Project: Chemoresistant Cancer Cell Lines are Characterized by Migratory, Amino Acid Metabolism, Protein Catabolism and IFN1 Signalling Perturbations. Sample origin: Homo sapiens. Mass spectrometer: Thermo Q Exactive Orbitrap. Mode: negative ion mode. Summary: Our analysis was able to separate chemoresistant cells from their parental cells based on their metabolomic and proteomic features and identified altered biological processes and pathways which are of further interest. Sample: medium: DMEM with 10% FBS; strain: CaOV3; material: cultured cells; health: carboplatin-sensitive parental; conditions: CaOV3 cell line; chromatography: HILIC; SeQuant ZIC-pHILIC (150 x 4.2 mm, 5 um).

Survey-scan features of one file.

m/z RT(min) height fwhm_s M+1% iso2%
172.0612 7.18 6.5e6 3 - -
133.0867 7.18 6.4e6 4 - -
867.2097 7.18 6.4e6 4 - -
206.0455 7.18 6.3e6 3 - -
134.0469 7.18 6.3e6 4 - -
189.5422 7.18 5.7e6 4 - -
209.0449 7.18 5.3e6 4 - -
226.5516 7.20 1.6e8 15 23 -
376.1328 7.20 2.9e7 13 18 -
808.1660 7.20 1.5e7 5 - -
227.5489 7.20 1.4e7 15 25 -
165.0778 7.20 9.1e6 6 - -
182.0125 7.23 7.3e6 8 - -
204.9808 7.30 9.5e7 13 7 5
516.0278 7.30 1.0e7 17 - -
660.0984 7.32 2.4e7 11 34 19
257.5125 7.32 7.1e6 17 21 -
515.0241 7.32 7.0e6 15 - -
518.0247 7.32 6.3e6 15 28 44
454.1103 7.35 9.7e7 15 23 10
87.0449 7.42 8.0e6 14 - -
203.8685 7.44 6.8e6 23 - -
214.8322 7.50 1.1e7 25 - -
212.8343 7.50 9.3e6 48 2 -
194.8682 7.50 6.4e6 19 3 86
168.0663 7.77 9.5e7 14 9 1
351.1013 7.77 9.5e6 18 - -
150.0557 7.79 5.6e6 14 9 -
387.1765 7.80 7.7e6 14 18 -
177.0223 7.80 7.3e6 15 6 -
230.1393 7.89 6.4e6 15 13 -
312.7305 7.91 1.2e7 74 3 80
123.9017 7.91 1.2e7 143 - -
125.8995 7.91 7.1e6 137 - -
310.7327 7.91 6.4e6 73 3 -
204.0662 8.17 7.3e6 15 13 -
383.6969 8.18 1.6e7 74 - -
385.6950 8.18 1.4e7 74 - -
381.6990 8.18 7.5e6 74 - -
387.6930 8.18 5.5e6 74 - -
